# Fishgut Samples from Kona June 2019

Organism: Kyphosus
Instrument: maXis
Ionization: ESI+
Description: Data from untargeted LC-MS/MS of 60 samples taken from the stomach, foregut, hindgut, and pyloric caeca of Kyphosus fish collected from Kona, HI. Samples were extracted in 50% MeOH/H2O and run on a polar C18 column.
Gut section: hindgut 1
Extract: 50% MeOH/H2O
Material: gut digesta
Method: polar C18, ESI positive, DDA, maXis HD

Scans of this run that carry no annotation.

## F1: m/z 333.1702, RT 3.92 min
ProductMz | rel_int
330.6637 | 999
86.0963 | 656
135.0782 | 640
119.0737 | 624
181.0401 | 624
263.0760 | 601

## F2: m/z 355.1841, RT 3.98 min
ProductMz | rel_int
352.6770 | 999
355.1821 | 368
330.6630 | 329
207.0540 | 263
353.1877 | 240
233.0670 | 215
352.1740 | 189
120.0809 | 177
189.0449 | 172
129.1019 | 164
290.1016 | 161
197.0792 | 157
167.0657 | 155
307.1159 | 143
331.1703 | 141
193.0660 | 138

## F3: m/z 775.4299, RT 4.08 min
ProductMz | rel_int
775.4296 | 999

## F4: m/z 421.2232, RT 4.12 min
ProductMz | rel_int
421.2231 | 999
418.7162 | 280
418.2145 | 218
419.2168 | 90
349.1849 | 77
393.2109 | 74
396.7028 | 59
405.2107 | 59
361.1847 | 59
396.1998 | 48
305.1576 | 47
89.0602 | 46
261.1302 | 39
233.0698 | 36
207.0536 | 34
277.0964 | 31
419.7175 | 29
251.0805 | 27

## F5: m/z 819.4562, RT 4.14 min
ProductMz | rel_int
819.4560 | 999
819.3199 | 6

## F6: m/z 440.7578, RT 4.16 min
ProductMz | rel_int
418.2148 | 999
393.2093 | 812
89.0602 | 802
349.1833 | 655
133.0855 | 641
405.2102 | 580
437.2364 | 501
418.7157 | 500
233.0694 | 481
305.1582 | 446
361.1830 | 425
277.0959 | 390
251.0818 | 315
207.0543 | 250
396.2038 | 233
261.1318 | 227
317.1556 | 226
189.0447 | 205

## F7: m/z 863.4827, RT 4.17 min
ProductMz | rel_int
863.4818 | 999
133.0855 | 6

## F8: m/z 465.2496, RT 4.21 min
ProductMz | rel_int
465.2495 | 999
462.2409 | 277
462.7418 | 179
463.2419 | 56
437.2365 | 50
393.2100 | 49
89.0599 | 46
133.0868 | 40
405.2080 | 36
449.2366 | 35
440.2285 | 34
349.1828 | 31
233.0712 | 27
277.0983 | 26
361.1838 | 24
305.1591 | 23
261.1321 | 21
440.7285 | 21

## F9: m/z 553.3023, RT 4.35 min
ProductMz | rel_int
553.3011 | 999
550.2895 | 77
550.7957 | 73
89.0593 | 30
133.0852 | 30
551.2964 | 26
437.2335 | 20
525.2942 | 20
537.2889 | 17
349.1836 | 16
481.2580 | 16
277.0968 | 15
449.2369 | 13
251.0790 | 12
422.3010 | 12
482.2690 | 12
493.2676 | 12
551.7977 | 11

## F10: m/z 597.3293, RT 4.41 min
ProductMz | rel_int
597.3268 | 999
133.0876 | 86
594.3223 | 84
595.3203 | 69
594.8226 | 56
89.0586 | 53
481.2620 | 36
120.0800 | 29
369.2193 | 28
157.1016 | 27
349.1821 | 26
110.0716 | 25

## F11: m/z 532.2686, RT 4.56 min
ProductMz | rel_int
532.2680 | 999
486.2633 | 523
450.2984 | 415
404.2918 | 414
514.2563 | 163
468.2548 | 157
487.2638 | 156
405.2951 | 125
451.2997 | 119
432.2839 | 104
406.3064 | 88
110.0707 | 75
386.2759 | 59
156.0743 | 54
469.2612 | 54
488.2648 | 44
515.2534 | 44
389.2820 | 42

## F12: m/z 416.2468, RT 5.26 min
ProductMz | rel_int
216.1064 | 999
170.1008 | 470
230.1209 | 213
217.1101 | 152
187.0793 | 120
132.0140 | 100
242.1187 | 66
124.1120 | 58
175.1145 | 55
171.1033 | 55
144.0875 | 51
370.2402 | 51
218.1030 | 50
105.0712 | 48
127.0571 | 45
224.1052 | 43

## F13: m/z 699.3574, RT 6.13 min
ProductMz | rel_int
699.3574 | 999
362.2643 | 92
537.2966 | 80
363.2681 | 51

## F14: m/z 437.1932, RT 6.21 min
ProductMz | rel_int
437.1934 | 999
299.2588 | 231
147.1166 | 36
300.2665 | 26
95.0857 | 25

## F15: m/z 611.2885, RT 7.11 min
ProductMz | rel_int
611.2869 | 999
567.2974 | 382
538.2551 | 308
568.3013 | 148
539.2614 | 128
609.3369 | 87
551.2632 | 84
565.2772 | 83
465.2261 | 72
466.2308 | 49
494.2708 | 42
537.2552 | 38
552.2655 | 36
566.2863 | 35
421.2361 | 27
553.2553 | 26
480.2451 | 22
569.3044 | 22

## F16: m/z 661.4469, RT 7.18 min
ProductMz | rel_int
661.4435 | 999
337.2785 | 92
389.2320 | 47
578.4449 | 35

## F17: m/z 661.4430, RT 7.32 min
ProductMz | rel_int
661.4420 | 999
337.2693 | 58
601.2466 | 39

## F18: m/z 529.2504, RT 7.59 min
ProductMz | rel_int
437.2036 | 999
198.9742 | 775
341.3044 | 495
529.2520 | 384
342.3093 | 335
438.2087 | 216
354.2998 | 87
173.0183 | 74
155.0108 | 68
216.9859 | 60
98.9846 | 51
106.0520 | 42
88.0377 | 40
123.1167 | 32

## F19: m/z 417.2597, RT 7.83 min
ProductMz | rel_int
345.2378 | 999
417.2608 | 297
346.2430 | 185
347.2415 | 39

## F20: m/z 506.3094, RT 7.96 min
ProductMz | rel_int
406.2558 | 999
506.3092 | 790
306.2052 | 260
407.2627 | 233
430.3714 | 152
123.1160 | 119
307.2080 | 110
503.4611 | 93
431.3677 | 71
432.3792 | 60

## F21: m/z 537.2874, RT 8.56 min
ProductMz | rel_int
537.2834 | 999
282.2803 | 474
509.2899 | 284
510.2951 | 139
508.2501 | 104
299.3018 | 100
437.2647 | 76
184.8883 | 74
283.2849 | 63
184.0724 | 61
535.2702 | 54
104.1073 | 54
449.2350 | 50
281.2978 | 50

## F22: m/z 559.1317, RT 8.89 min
ProductMz | rel_int
559.1299 | 999
557.2502 | 78
287.0059 | 57
477.2985 | 55
301.0644 | 39
357.0671 | 35

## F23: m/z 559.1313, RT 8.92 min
ProductMz | rel_int
559.1302 | 999
357.0717 | 40
299.0636 | 39
557.2460 | 38
225.0510 | 33
184.8889 | 28
477.2935 | 27

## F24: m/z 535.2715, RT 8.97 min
ProductMz | rel_int
535.2710 | 999
282.2796 | 139
463.2852 | 42
507.2740 | 29
184.8898 | 29
476.2563 | 26
355.0750 | 19
285.0095 | 18
176.9941 | 17
509.2818 | 17
477.2719 | 16

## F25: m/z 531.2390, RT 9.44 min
ProductMz | rel_int
531.2396 | 999
529.2250 | 346
184.8893 | 131
458.2491 | 109
456.2321 | 60
443.2278 | 59
459.2535 | 57
457.2354 | 57
460.2561 | 48
284.8112 | 42
516.2260 | 39
193.0818 | 32

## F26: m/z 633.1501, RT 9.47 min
ProductMz | rel_int
633.1496 | 999
356.0716 | 33
357.0702 | 23
184.8884 | 22
158.9626 | 21
299.0669 | 17
631.4289 | 16

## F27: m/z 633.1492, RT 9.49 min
ProductMz | rel_int
633.1501 | 999
357.0677 | 42
287.0100 | 22
356.0707 | 22
269.0010 | 21
184.8862 | 20
402.2680 | 19

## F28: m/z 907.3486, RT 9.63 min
ProductMz | rel_int
907.3503 | 999
283.0182 | 90
649.5200 | 23
661.3012 | 11
600.4352 | 10
835.5851 | 8
305.9845 | 8
627.5263 | 7

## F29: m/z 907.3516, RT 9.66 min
ProductMz | rel_int
907.3515 | 999
283.0192 | 159
649.5110 | 40
305.9815 | 39
342.7751 | 34
627.5400 | 33
216.9196 | 23
599.4247 | 23

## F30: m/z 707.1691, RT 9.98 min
ProductMz | rel_int
707.1697 | 999
216.9224 | 37
184.0761 | 34
184.8866 | 30
355.0728 | 25
705.4676 | 24
284.8178 | 24
218.9198 | 24
200.9537 | 19
206.8934 | 19

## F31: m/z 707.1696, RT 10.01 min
ProductMz | rel_int
707.1705 | 999
357.0672 | 69
284.8163 | 42
223.0658 | 34
355.0710 | 34
342.7796 | 31
90.9779 | 30
184.0754 | 29
225.0449 | 27
200.9507 | 23
302.8243 | 23
184.8904 | 23

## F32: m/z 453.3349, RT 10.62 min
ProductMz | rel_int
187.0362 | 999
188.0401 | 123
90.9780 | 112
453.3301 | 89
158.9643 | 82
205.0438 | 75
80.9473 | 56
184.8895 | 55
223.0904 | 45
82.9471 | 35
216.9258 | 35

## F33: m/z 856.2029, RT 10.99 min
ProductMz | rel_int
856.2048 | 999
226.9515 | 557
216.9235 | 474
158.9639 | 208
420.8846 | 189
352.8985 | 168
218.9224 | 113
284.9073 | 103
430.9135 | 96
354.8962 | 96
320.8640 | 89
853.4611 | 77
355.0696 | 69
334.8456 | 68

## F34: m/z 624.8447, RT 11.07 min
ProductMz | rel_int
622.0281 | 999
226.9526 | 219
623.0305 | 168
540.0069 | 149
158.9643 | 122
216.9240 | 102
218.9207 | 77
558.0211 | 53
477.9895 | 46
90.9773 | 37
415.9713 | 22
413.9763 | 21

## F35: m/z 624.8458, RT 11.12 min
ProductMz | rel_int
622.0284 | 999
226.9515 | 300
216.9227 | 150
623.0300 | 145
158.9649 | 134
540.0068 | 92
90.9776 | 60
477.9889 | 53
218.9200 | 52
393.9664 | 52
352.8982 | 40
455.9866 | 34
558.0165 | 28
351.9629 | 23
289.9470 | 22

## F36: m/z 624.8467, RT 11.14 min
ProductMz | rel_int
622.0275 | 999
226.9521 | 273
216.9243 | 160
623.0292 | 134
158.9644 | 134
540.0066 | 102
218.9210 | 90
477.9851 | 61
90.9771 | 42
352.8990 | 34
455.9823 | 28
621.4134 | 28
415.9688 | 26
393.9733 | 25
413.9764 | 25
200.9523 | 22
558.0173 | 22
284.9103 | 20

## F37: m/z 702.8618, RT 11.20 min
ProductMz | rel_int
226.9535 | 999
158.9643 | 272
216.9235 | 178
90.9782 | 95
200.9541 | 91
362.9273 | 88
227.9577 | 84
430.9133 | 54
294.9331 | 40

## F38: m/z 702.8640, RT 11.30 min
ProductMz | rel_int
226.9513 | 999
158.9636 | 232
362.9217 | 150
216.9217 | 118
90.9754 | 103
430.9130 | 42
294.9400 | 30
218.9177 | 29
200.9508 | 29

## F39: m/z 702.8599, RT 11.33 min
ProductMz | rel_int
226.9522 | 999
158.9640 | 403
362.9259 | 251
90.9772 | 140
227.9562 | 88
216.9262 | 86
430.9143 | 48
294.9391 | 35
242.9589 | 32

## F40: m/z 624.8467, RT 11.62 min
ProductMz | rel_int
622.0282 | 999
226.9518 | 520
158.9647 | 230
216.9216 | 229
623.0316 | 170
90.9767 | 146
540.0058 | 120
218.9197 | 106
558.0175 | 55
80.9478 | 55
477.9871 | 45
475.9907 | 39
415.9803 | 36
352.8960 | 35
457.9861 | 33
148.9337 | 32
227.9541 | 32
393.9695 | 29

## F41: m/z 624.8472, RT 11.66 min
ProductMz | rel_int
622.0292 | 999
226.9511 | 476
216.9232 | 309
158.9642 | 201
623.0301 | 165
540.0059 | 127
218.9212 | 94
90.9775 | 87
558.0185 | 57
352.9031 | 40
200.9540 | 30
82.9444 | 27
477.9952 | 26
80.9493 | 25
237.1112 | 25
148.9374 | 24
354.8972 | 24
475.9942 | 24

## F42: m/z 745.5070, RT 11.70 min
ProductMz | rel_int
83.0602 | 999
226.9507 | 255
200.9525 | 191
218.9182 | 96
90.9743 | 87
270.9804 | 83
216.9241 | 79
336.9265 | 71
84.0637 | 64
158.9637 | 46
404.9138 | 38
268.9627 | 37

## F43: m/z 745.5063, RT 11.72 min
ProductMz | rel_int
83.0602 | 999
226.9498 | 189
216.9247 | 144
158.9649 | 138
200.9537 | 138
336.9255 | 74
218.9226 | 49
84.0615 | 49
685.4308 | 44
404.9167 | 42

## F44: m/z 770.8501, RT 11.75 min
ProductMz | rel_int
226.9518 | 999
362.9272 | 212
158.9642 | 193
430.9157 | 132
90.9771 | 65
294.9411 | 60
227.9540 | 59
216.9206 | 52
363.9263 | 30
634.4082 | 28
218.9162 | 23

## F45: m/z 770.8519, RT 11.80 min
ProductMz | rel_int
226.9517 | 999
362.9283 | 222
430.9150 | 124
158.9634 | 103
294.9413 | 83
90.9763 | 63
216.9237 | 36
363.9282 | 34
634.3964 | 28
227.9568 | 24
410.8604 | 23

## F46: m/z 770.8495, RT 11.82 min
ProductMz | rel_int
226.9521 | 999
362.9272 | 274
158.9637 | 203
294.9381 | 135
430.9169 | 111
90.9765 | 47
228.9600 | 34
431.9208 | 29
227.9560 | 27

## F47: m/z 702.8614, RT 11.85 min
ProductMz | rel_int
226.9516 | 999
158.9644 | 262
362.9275 | 172
90.9768 | 135
294.9411 | 63
430.9096 | 58
634.4083 | 54
227.9580 | 52
216.9205 | 34
135.0023 | 20

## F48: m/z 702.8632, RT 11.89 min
ProductMz | rel_int
226.9521 | 999
158.9642 | 246
362.9264 | 130
227.9555 | 77
294.9413 | 70
90.9765 | 62
430.9139 | 45
216.9247 | 28
634.4161 | 21

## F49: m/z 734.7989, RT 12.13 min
ProductMz | rel_int
226.9513 | 999
158.9644 | 204
362.9264 | 142
90.9770 | 108
216.9230 | 73
691.5143 | 50
673.4991 | 39
200.9549 | 38
294.9415 | 35
132.9888 | 26
329.0537 | 26

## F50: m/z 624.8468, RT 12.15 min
ProductMz | rel_int
622.0292 | 999
226.9514 | 513
216.9229 | 270
623.0348 | 224
158.9641 | 208
540.0067 | 96
90.9754 | 95
218.9208 | 77
200.9542 | 66
475.9958 | 63
393.9722 | 51
477.9967 | 44
80.9484 | 36
354.8933 | 34
216.9739 | 30
284.9119 | 29
413.9784 | 25
455.9900 | 25

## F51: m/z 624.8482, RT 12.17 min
ProductMz | rel_int
622.0282 | 999
226.9512 | 531
216.9227 | 365
158.9647 | 253
623.0338 | 145
90.9778 | 125
540.0043 | 106
218.9217 | 88
477.9911 | 50
352.9014 | 47
558.0147 | 47
393.9718 | 42
455.9910 | 37
475.9979 | 33
80.9492 | 30
200.9519 | 27
541.0116 | 25
294.9325 | 21

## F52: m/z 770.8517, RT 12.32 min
ProductMz | rel_int
226.9519 | 999
158.9652 | 190
362.9266 | 185
430.9136 | 147
294.9396 | 60
90.9775 | 58
634.4070 | 35
200.9518 | 34
498.8990 | 26
227.9559 | 22

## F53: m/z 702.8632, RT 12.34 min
ProductMz | rel_int
226.9519 | 999
158.9647 | 218
362.9273 | 162
430.9149 | 89
294.9401 | 76
90.9769 | 51
227.9553 | 34
634.4117 | 29
635.4073 | 20

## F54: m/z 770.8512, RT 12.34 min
ProductMz | rel_int
226.9516 | 999
362.9263 | 252
430.9141 | 181
158.9644 | 150
294.9391 | 91
227.9550 | 43
498.9028 | 31
90.9762 | 28

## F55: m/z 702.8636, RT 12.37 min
ProductMz | rel_int
226.9521 | 999
158.9644 | 240
362.9265 | 157
430.9141 | 67
90.9770 | 65
294.9399 | 50
227.9555 | 36
